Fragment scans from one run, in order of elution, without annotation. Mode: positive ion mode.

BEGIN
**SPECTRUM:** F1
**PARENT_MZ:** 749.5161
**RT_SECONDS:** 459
"质荷比","相对强度"
"749.5165","999"
"747.5010","455"
"251.0927","89"
"269.1037","64"
"687.4794","46"
"693.4557","38"
"688.4884","30"
"233.0813","23"
"205.0861","21"
"635.3789","18"
END

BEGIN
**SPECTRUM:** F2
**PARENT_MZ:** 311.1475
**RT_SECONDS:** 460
"质荷比","相对强度"
"181.0849","999"
"123.0427","363"
"183.0651","293"
"251.1297","269"
"311.1496","255"
"121.0647","215"
"309.1336","197"
"309.1674","193"
"253.1405","155"
"221.1131","148"
END

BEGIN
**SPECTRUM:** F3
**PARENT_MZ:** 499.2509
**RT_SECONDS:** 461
"质荷比","相对强度"
"123.0426","999"
"237.1117","533"
"181.0836","468"
"137.0572","370"
"209.0795","338"
"253.1019","330"
"295.1521","330"
"251.1248","325"
"177.0904","316"
"195.1003","316"
END

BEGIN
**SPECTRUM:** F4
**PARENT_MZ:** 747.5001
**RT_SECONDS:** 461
"质荷比","相对强度"
"747.5002","999"
"269.1029","319"
"251.0924","192"
"744.5370","183"
"687.4802","150"
"745.5395","103"
"233.0806","78"
"688.4826","68"
"205.0877","61"
"575.3539","56"
END

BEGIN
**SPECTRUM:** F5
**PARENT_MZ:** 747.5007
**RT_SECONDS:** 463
"质荷比","相对强度"
"747.5028","999"
"744.5365","715"
"251.0923","532"
"745.5438","446"
"269.1047","110"
"137.0592","95"
"385.1868","92"
"255.1211","85"
"252.0965","84"
"123.0429","83"
END

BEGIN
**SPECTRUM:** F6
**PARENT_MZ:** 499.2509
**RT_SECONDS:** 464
"质荷比","相对强度"
"123.0419","999"
"181.0842","939"
"137.0585","924"
"195.1010","800"
"179.0689","614"
"255.1219","596"
"237.1115","595"
"209.0802","557"
"253.1380","501"
"295.1532","451"
END

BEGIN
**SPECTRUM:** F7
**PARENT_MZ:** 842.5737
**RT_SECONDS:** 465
"质荷比","相对强度"
"842.5741","999"
"346.1670","131"
"782.5539","102"
"783.5569","53"
"300.1598","43"
"318.1699","37"
"364.1753","35"
"730.4440","29"
"670.4269","28"
"347.1673","23"
END

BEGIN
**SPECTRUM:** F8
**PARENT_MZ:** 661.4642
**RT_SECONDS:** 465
"质荷比","相对强度"
"661.4650","999"
"549.3397","150"
"658.5020","122"
"225.0772","95"
"659.5032","77"
"550.3439","69"
"601.4435","63"
"602.4460","36"
"197.0800","35"
"437.2176","32"
END

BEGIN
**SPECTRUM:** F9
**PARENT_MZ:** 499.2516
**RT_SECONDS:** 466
"质荷比","相对强度"
"181.0859","999"
"137.0582","811"
"123.0433","729"
"237.1096","637"
"251.1259","559"
"295.1532","550"
"255.1210","533"
"209.0781","520"
"195.1011","492"
"223.0939","439"
END

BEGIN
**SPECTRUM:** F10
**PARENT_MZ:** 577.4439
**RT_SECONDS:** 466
"质荷比","相对强度"
"577.4440","999"
"575.4144","133"
"295.1901","110"
"123.0418","36"
"295.1490","24"
"209.0813","23"
"329.1576","22"
"195.1008","22"
"237.1472","22"
"535.3965","20"
END

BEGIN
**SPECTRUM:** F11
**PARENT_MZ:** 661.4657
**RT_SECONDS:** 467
"质荷比","相对强度"
"661.4659","999"
"225.0771","286"
"601.4454","171"
"658.5038","127"
"489.3206","105"
"549.3407","101"
"659.5052","77"
"602.4485","71"
"207.0668","60"
"226.0799","39"
END

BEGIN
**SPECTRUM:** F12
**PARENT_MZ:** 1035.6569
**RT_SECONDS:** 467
"质荷比","相对强度"
"1035.6562","999"
"1033.6473","143"
"661.4674","47"
"193.0866","26"
"662.4656","24"
"211.0971","18"
"251.1299","17"
"980.6105","15"
"979.6016","15"
"1033.5526","14"
END

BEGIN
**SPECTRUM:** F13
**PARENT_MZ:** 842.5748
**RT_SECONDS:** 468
"质荷比","相对强度"
"842.5753","999"
"783.5872","338"
"346.1732","151"
"784.5902","136"
"761.6030","110"
"782.5585","108"
"407.2403","102"
"137.0601","94"
"282.1485","87"
"195.0982","82"
END

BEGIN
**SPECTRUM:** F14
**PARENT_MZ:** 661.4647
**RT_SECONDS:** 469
"质荷比","相对强度"
"661.4639","999"
"225.0771","410"
"658.5037","273"
"659.5054","220"
"601.4446","137"
"549.3366","109"
"489.3171","103"
"546.3765","73"
"207.0663","71"
"179.0705","65"
END

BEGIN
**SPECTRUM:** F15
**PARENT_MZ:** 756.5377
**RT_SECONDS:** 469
"质荷比","相对强度"
"756.5379","999"
"320.1505","181"
"696.5146","105"
"644.4120","74"
"584.3943","66"
"697.5232","51"
"302.1392","37"
"256.1361","31"
"321.1532","30"
"585.3893","30"
END

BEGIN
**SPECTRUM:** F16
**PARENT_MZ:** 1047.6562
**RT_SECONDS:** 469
"质荷比","相对强度"
"1047.6554","999"
"221.1149","9"
"991.5949","9"
"209.0815","6"
"193.0836","5"
"1044.7065","5"
"757.5365","5"
END

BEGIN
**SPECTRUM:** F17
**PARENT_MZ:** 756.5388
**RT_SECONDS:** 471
"质荷比","相对强度"
"756.5390","999"
"696.5160","118"
"320.1535","74"
"644.4131","71"
"584.3909","68"
"123.0436","51"
"697.5231","48"
"137.0591","36"
"255.1222","35"
"181.0835","34"
END

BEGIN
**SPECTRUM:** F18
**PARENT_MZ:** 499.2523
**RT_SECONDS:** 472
"质荷比","相对强度"
"123.0437","999"
"181.0831","662"
"237.1108","580"
"137.0582","489"
"209.0803","439"
"193.0842","423"
"255.1214","403"
"195.0976","349"
"251.1292","338"
"369.1893","328"
END

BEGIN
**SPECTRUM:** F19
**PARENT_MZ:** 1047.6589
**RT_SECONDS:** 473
"质荷比","相对强度"
"1047.6584","999"
"1045.6982","16"
"1044.6909","14"
"991.6016","11"
"992.6060","9"
"123.0426","8"
"485.2380","8"
"183.0631","7"
"137.0561","7"
"446.2238","6"
END

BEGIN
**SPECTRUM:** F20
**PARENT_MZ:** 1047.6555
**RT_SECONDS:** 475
"质荷比","相对强度"
"1047.6582","999"
"991.5929","13"
"1044.6968","11"
"992.5934","10"
"1045.7020","9"
"279.1611","7"
"255.1183","7"
"137.0583","6"
"515.2571","6"
"349.1733","6"
END

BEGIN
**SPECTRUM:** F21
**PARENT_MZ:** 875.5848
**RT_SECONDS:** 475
"质荷比","相对强度"
"875.5843","999"
"873.5706","135"
"123.0435","21"
"819.5158","19"
"255.1223","15"
"181.0867","14"
"237.1106","12"
"253.1061","11"
"195.0991","10"
"209.0810","10"
END

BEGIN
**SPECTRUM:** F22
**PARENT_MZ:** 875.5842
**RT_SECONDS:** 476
"质荷比","相对强度"
"875.5848","999"
"873.5665","134"
"819.5282","22"
"209.0802","9"
"255.1237","9"
"181.0842","9"
"269.1351","8"
"820.5197","8"
"387.2059","8"
"311.1446","7"
END

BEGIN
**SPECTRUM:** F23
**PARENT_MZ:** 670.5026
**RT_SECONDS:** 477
"质荷比","相对强度"
"670.5023","999"
"558.3765","200"
"559.3809","144"
"446.2518","99"
"123.0441","79"
"181.0838","44"
"313.1626","36"
"209.0776","35"
"137.0582","34"
"329.1549","31"
END

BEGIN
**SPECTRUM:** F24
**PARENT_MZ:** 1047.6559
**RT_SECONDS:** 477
"质荷比","相对强度"
"1047.6556","999"
"1044.6969","52"
"1045.6925","41"
"209.1158","19"
"235.1247","18"
"495.2147","18"
"493.2334","18"
"355.1390","17"
"193.0882","16"
"423.3400","16"
END

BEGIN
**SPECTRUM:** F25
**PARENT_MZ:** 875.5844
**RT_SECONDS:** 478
"质荷比","相对强度"
"875.5840","999"
"873.5727","101"
"197.0811","23"
"819.5221","17"
"123.0432","14"
"137.0580","10"
"209.0775","10"
"325.1623","10"
"385.1880","9"
"443.2206","9"
END

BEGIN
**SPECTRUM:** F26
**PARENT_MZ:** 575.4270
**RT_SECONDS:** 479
"质荷比","相对强度"
"123.0436","999"
"463.2988","858"
"572.5101","734"
"255.1196","723"
"329.1599","682"
"195.1010","635"
"181.0840","615"
"351.1767","572"
"573.4149","470"
"197.0796","450"
END

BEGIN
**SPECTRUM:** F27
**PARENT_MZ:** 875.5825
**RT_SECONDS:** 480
"质荷比","相对强度"
"875.5833","999"
"873.5690","61"
"819.5245","24"
"197.0815","14"
"181.0856","13"
"821.5443","13"
"123.0416","13"
"137.0584","11"
"209.0791","9"
"195.1015","9"
END

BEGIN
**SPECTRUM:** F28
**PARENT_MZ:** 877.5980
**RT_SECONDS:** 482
"质荷比","相对强度"
"877.5973","999"
"875.5823","528"
"874.5710","42"
"295.1509","30"
END

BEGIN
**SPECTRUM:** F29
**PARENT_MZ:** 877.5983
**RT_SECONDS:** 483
"质荷比","相对强度"
"877.5980","999"
"875.5839","237"
"123.0431","17"
"821.5425","14"
"874.5783","12"
"323.1159","11"
END

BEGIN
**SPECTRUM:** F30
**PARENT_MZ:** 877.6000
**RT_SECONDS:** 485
"质荷比","相对强度"
"877.6002","999"
"875.5862","321"
"821.5326","21"
"123.0431","16"
"255.1219","16"
"323.1139","16"
"197.0795","16"
"137.0569","14"
"815.5637","13"
END

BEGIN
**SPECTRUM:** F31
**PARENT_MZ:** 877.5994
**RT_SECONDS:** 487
"质荷比","相对强度"
"877.5993","999"
"875.5859","395"
"323.1134","69"
"815.5652","47"
"123.0439","45"
"255.1221","27"
"259.0987","26"
"305.1039","23"
"821.5424","22"
"874.6376","22"
END

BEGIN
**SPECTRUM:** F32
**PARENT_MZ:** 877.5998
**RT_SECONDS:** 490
"质荷比","相对强度"
"877.6003","999"
"875.5840","678"
"323.1148","130"
"123.0409","100"
"815.5546","64"
"197.0817","57"
"305.1062","54"
"137.0578","47"
"459.2212","45"
"181.0855","45"
END

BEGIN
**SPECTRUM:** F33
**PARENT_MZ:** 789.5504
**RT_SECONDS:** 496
"质荷比","相对强度"
"789.5504","999"
"786.5864","121"
"297.1003","102"
"279.0878","94"
"729.5264","88"
"677.4312","66"
"730.5289","60"
"787.5873","57"
"137.0576","54"
"617.4056","47"
END

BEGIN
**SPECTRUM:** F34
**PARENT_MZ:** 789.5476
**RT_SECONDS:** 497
"质荷比","相对强度"
"789.5479","999"
"279.0874","162"
"729.5242","117"
"297.0964","117"
"786.5822","111"
"787.5906","58"
"209.0795","49"
"255.1206","47"
"730.5306","47"
"677.4245","45"
END

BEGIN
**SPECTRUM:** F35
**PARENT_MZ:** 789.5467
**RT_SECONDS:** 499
"质荷比","相对强度"
"789.5464","999"
"279.0870","190"
"297.0973","145"
"123.0414","92"
"729.5236","88"
"787.5861","76"
"786.5799","75"
"786.0479","73"
"195.0997","70"
"181.0836","66"
END

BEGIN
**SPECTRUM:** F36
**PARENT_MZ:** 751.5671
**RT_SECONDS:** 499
"质荷比","相对强度"
"751.5657","999"
"469.3122","30"
"123.0436","25"
"197.0798","25"
"223.0958","16"
"221.1139","15"
"255.1208","15"
"283.1203","13"
"181.0812","11"
"409.1820","11"
END

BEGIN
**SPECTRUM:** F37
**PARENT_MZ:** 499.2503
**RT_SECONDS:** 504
"质荷比","相对强度"
"123.0421","999"
"181.0844","876"
"195.0990","709"
"255.1230","703"
"121.0637","648"
"295.1516","573"
"251.1236","526"
"197.0791","512"
"223.0967","501"
"253.1042","485"
END

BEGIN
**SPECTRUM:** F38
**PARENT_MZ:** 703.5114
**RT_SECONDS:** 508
"质荷比","相对强度"
"703.5125","999"
"591.3859","190"
"592.3881","50"
"123.0407","49"
"255.1215","43"
"479.2609","41"
"181.0848","35"
"329.1579","30"
"341.1608","28"
"387.1991","28"
END

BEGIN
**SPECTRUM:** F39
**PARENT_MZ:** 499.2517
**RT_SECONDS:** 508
"质荷比","相对强度"
"123.0422","999"
"181.0836","929"
"237.1106","735"
"255.1232","589"
"195.0994","576"
"137.0575","474"
"179.0680","442"
"309.1682","400"
"209.0789","392"
"177.0892","382"
END

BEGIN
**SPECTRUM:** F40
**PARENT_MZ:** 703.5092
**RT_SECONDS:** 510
"质荷比","相对强度"
"703.5087","999"
"591.3849","141"
"181.0848","74"
"197.0818","60"
"592.3936","59"
"329.1531","55"
"123.0441","53"
"479.2597","49"
"385.1827","44"
"341.1570","40"
END

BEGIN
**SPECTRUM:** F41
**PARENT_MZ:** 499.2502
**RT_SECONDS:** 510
"质荷比","相对强度"
"123.0417","999"
"137.0574","609"
"181.0835","603"
"237.1091","581"
"255.1212","531"
"197.0773","364"
"195.0979","359"
"251.1248","352"
"295.1525","352"
"193.0839","327"
END

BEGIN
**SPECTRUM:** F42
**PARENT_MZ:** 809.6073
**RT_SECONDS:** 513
"质荷比","相对强度"
"809.6064","999"
"806.5804","49"
"123.0415","29"
"271.1157","23"
"369.1860","23"
"181.0863","22"
"195.0997","22"
"197.0777","21"
"807.5685","17"
"237.1083","17"
END

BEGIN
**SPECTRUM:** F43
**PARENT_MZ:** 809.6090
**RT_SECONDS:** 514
"质荷比","相对强度"
"809.6089","999"
"806.5826","193"
"807.5862","61"
"123.0422","60"
"805.5784","40"
"387.1983","37"
"255.1203","35"
"385.1876","35"
"267.1222","34"
"181.0845","31"
END

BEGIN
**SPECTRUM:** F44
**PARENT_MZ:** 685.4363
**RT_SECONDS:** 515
"质荷比","相对强度"
"685.4359","999"
"123.0427","5"
END

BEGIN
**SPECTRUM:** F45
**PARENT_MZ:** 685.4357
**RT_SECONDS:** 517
"质荷比","相对强度"
"685.4357","999"
END

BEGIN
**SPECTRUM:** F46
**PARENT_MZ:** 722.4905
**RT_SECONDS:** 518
"质荷比","相对强度"
"685.4355","999"
"551.3290","263"
"607.3915","240"
"495.2664","223"
"686.4393","198"
"663.4542","151"
"608.3948","107"
"552.3323","86"
"496.2693","73"
"664.4584","67"
END

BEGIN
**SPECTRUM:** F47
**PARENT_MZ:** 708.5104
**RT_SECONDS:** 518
"质荷比","相对强度"
"607.3926","999"
"495.2665","709"
"551.3319","682"
"663.4517","681"
"687.4734","372"
"664.4567","367"
"552.3367","311"
"608.3973","275"
"496.2646","209"
"439.2063","175"
END

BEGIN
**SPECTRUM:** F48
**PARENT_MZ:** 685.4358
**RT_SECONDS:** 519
"质荷比","相对强度"
"685.4360","999"
END

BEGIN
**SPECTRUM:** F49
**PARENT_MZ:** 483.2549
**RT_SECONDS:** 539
"质荷比","相对强度"
"123.0419","999"
"181.0840","932"
"237.1117","863"
"223.0953","733"
"295.1511","655"
"209.0800","563"
"137.0573","530"
"197.0807","530"
"193.0833","488"
"255.1213","477"
END

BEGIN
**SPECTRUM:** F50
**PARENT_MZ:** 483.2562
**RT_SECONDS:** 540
"质荷比","相对强度"
"123.0433","999"
"209.0792","507"
"181.0844","502"
"237.1098","475"
"295.1537","436"
"223.0961","391"
"483.2633","391"
"195.1014","377"
"137.0588","363"
"163.0730","296"
END

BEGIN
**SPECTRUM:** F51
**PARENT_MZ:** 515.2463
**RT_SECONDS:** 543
"质荷比","相对强度"
"255.1213","999"
"123.0432","946"
"181.0850","640"
"209.0797","614"
"197.0800","459"
"267.1224","393"
"137.0581","377"
"195.1025","306"
"253.1077","301"
"193.0844","277"
END

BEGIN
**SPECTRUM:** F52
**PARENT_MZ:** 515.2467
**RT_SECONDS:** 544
"质荷比","相对强度"
"123.0422","999"
"181.0848","840"
"255.1206","834"
"137.0589","694"
"209.0789","685"
"237.1126","468"
"211.0946","466"
"195.0995","450"
"223.0946","422"
"269.1348","396"
END

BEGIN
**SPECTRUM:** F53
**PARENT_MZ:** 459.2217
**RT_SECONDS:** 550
"质荷比","相对强度"
"123.0424","999"
"137.0578","611"
"255.1222","556"
"183.0637","487"
"457.3519","419"
"197.0794","359"
"121.0626","290"
"181.0847","283"
"209.0791","236"
"237.1098","212"
END

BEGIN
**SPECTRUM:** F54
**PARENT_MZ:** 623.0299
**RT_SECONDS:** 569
"质荷比","相对强度"
"623.0321","999"
"540.0059","778"
"477.9902","299"
"558.0198","210"
"475.9937","201"
"455.9831","166"
"415.9752","120"
"393.9728","119"
"413.9798","119"
"331.9554","91"
END

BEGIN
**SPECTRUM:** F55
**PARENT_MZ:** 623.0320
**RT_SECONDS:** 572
"质荷比","相对强度"
"623.0326","999"
"540.0065","690"
"477.9874","302"
"558.0162","232"
"393.9733","183"
"455.9875","146"
"475.9934","142"
"413.9771","128"
"415.9721","75"
"331.9531","71"
END

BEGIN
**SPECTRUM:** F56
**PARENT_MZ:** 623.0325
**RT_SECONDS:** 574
"质荷比","相对强度"
"623.0324","999"
"540.0054","837"
"477.9901","301"
"558.0160","254"
"393.9708","181"
"475.9901","148"
"415.9744","130"
"541.0046","127"
"455.9893","118"
"331.9521","102"
END

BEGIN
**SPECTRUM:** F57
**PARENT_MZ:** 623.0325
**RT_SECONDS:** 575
"质荷比","相对强度"
"623.0323","999"
"540.0064","950"
"477.9904","384"
"558.0156","332"
"455.9876","244"
"475.9944","233"
"393.9700","196"
"415.9753","141"
"541.0072","120"
"331.9549","112"
END

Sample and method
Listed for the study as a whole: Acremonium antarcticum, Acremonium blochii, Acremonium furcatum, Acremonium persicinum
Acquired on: impact HD
Preparation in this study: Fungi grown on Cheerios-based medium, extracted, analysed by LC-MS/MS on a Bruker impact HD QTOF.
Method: LC-MS/MS, Bruker impact HD
Medium: Cheerios-based medium
Dataset: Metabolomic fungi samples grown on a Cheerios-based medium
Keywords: Metabolomic, fungi, Microbes, Cheerios
